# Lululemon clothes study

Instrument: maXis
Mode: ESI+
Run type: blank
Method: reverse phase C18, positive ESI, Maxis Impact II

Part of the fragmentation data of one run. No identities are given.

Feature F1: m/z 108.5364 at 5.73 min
87.000 24
87.214 25
93.815 10
94.608 5
98.513 100

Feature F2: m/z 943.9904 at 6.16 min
399.285 9
477.215 8
580.556 7
634.538 5
713.021 11
773.718 7
780.558 2
808.579 8
813.695 5
824.982 5
871.465 7
888.567 7
891.140 5
915.385 10
928.355 11
943.987 100

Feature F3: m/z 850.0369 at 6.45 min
213.092 25
228.914 20
236.956 20
245.933 18
254.971 18
261.100 20
323.975 20
345.099 20
359.943 14
362.918 18
412.922 10
427.759 13
483.141 4
495.963 11
543.963 18
590.734 27
596.785 18
675.979 13
676.972 12
682.647 11
700.663 13
765.954 14
807.922 14
807.939 13
808.004 100
808.987 12
809.888 20
809.987 11
813.525 8
850.033 11
850.044 6

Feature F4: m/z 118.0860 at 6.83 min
117.071 19
118.085 100

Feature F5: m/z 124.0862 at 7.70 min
124.039 31
124.088 100

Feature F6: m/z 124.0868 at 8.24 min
123.082 10
123.091 6
123.095 12
123.920 3
124.002 12
124.087 100
124.114 15

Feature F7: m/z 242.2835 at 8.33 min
198.090 21
242.284 100

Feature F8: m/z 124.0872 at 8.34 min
106.006 13
124.089 100

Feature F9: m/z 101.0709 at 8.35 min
100.109 17
101.071 100

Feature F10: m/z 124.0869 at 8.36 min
84.044 12
124.087 100

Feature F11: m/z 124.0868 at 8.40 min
96.062 4
124.087 100

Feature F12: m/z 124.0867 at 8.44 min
106.990 13
124.087 100

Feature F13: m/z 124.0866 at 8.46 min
123.091 24
124.037 45
124.088 100
124.113 23

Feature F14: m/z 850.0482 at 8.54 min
176.140 19
219.070 20
241.106 35
245.929 23
276.974 19
287.147 19
302.832 25
319.938 27
320.807 22
336.942 33
379.124 30
392.940 35
409.957 19
426.989 21
466.732 15
469.943 16
489.928 16
516.674 18
534.995 27
563.968 19
583.967 19
597.447 15
664.614 16
675.983 29
678.849 17
693.981 21
755.146 16
786.528 22
807.928 24
808.003 100
808.760 16
808.993 44
810.313 16
828.102 21
847.609 24
850.043 23

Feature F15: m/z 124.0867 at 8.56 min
123.091 13
123.962 8
124.026 9
124.087 100

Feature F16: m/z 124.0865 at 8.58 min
83.063 15
124.086 100

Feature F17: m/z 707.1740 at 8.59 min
117.089 13
173.155 11
185.135 15
224.062 9
249.201 10
268.995 10
283.049 13
287.999 13
292.320 13
297.079 11
309.144 10
345.003 12
355.070 13
359.016 10
360.033 9
361.028 10
372.124 9
373.057 10
373.108 17
382.276 13
430.089 13
440.430 9
446.116 14
447.105 10
448.116 10
476.685 9
502.920 10
579.994 10
643.095 11
645.546 10
647.303 10
655.129 14
666.772 10
705.241 11
705.548 10
707.167 100

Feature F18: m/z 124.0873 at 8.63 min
123.079 7
123.094 16
123.964 6
124.041 12
124.087 100
124.108 11
124.155 3

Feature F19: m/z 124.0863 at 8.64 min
84.039 11
124.087 100

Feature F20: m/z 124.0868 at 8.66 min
123.090 8
124.042 10
124.062 8
124.087 100

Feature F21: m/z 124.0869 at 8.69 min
124.039 11
124.087 100
124.115 6

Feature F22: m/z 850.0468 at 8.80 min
108.987 43
175.131 28
196.947 24
226.093 25
231.152 25
233.182 21
234.971 21
246.908 19
266.998 23
268.923 22
270.991 19
274.979 27
282.044 21
287.992 20
320.925 20
326.792 22
328.971 32
339.948 21
352.205 17
356.783 23
389.242 23
403.947 29
431.950 18
434.889 23
472.061 23
472.281 18
505.334 18
546.628 18
563.977 36
583.948 20
656.971 22
675.972 29
759.037 18
808.007 100
809.032 22
809.979 24

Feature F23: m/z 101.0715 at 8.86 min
100.081 30
101.058 19
101.071 100
101.122 26

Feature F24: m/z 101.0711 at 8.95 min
101.074 100
101.113 40

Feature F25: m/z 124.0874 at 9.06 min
108.060 11
124.087 100

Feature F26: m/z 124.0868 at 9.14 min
123.090 13
123.940 5
124.039 5
124.087 100
124.113 7

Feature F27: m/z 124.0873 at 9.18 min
109.016 1
124.087 100

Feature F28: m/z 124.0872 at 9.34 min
123.090 25
123.119 13
124.035 9
124.086 100

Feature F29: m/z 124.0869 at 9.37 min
123.093 23
123.966 7
124.013 5
124.037 7
124.086 100
124.107 9

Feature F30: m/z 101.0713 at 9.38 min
101.071 100
101.090 27

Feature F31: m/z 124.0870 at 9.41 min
123.075 5
123.094 14
123.714 5
124.087 100

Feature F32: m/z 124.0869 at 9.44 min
123.066 5
123.089 7
124.035 5
124.087 100
124.131 4

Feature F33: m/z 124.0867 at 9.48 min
116.975 4
124.087 100

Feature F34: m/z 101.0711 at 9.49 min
101.048 19
101.072 100

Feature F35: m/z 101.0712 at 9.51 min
83.087 25
101.071 100

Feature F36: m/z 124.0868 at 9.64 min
83.063 8
124.088 100

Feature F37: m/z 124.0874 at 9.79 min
94.966 10
124.087 100

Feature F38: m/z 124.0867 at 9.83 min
123.095 14
123.112 9
124.037 19
124.088 100

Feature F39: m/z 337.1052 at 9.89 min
226.921 19
247.131 25
256.261 27
270.972 26
277.206 16
310.975 18
318.216 13
321.211 17
321.236 18
335.384 8
337.104 100

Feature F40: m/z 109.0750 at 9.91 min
109.058 36
109.077 100
109.100 31
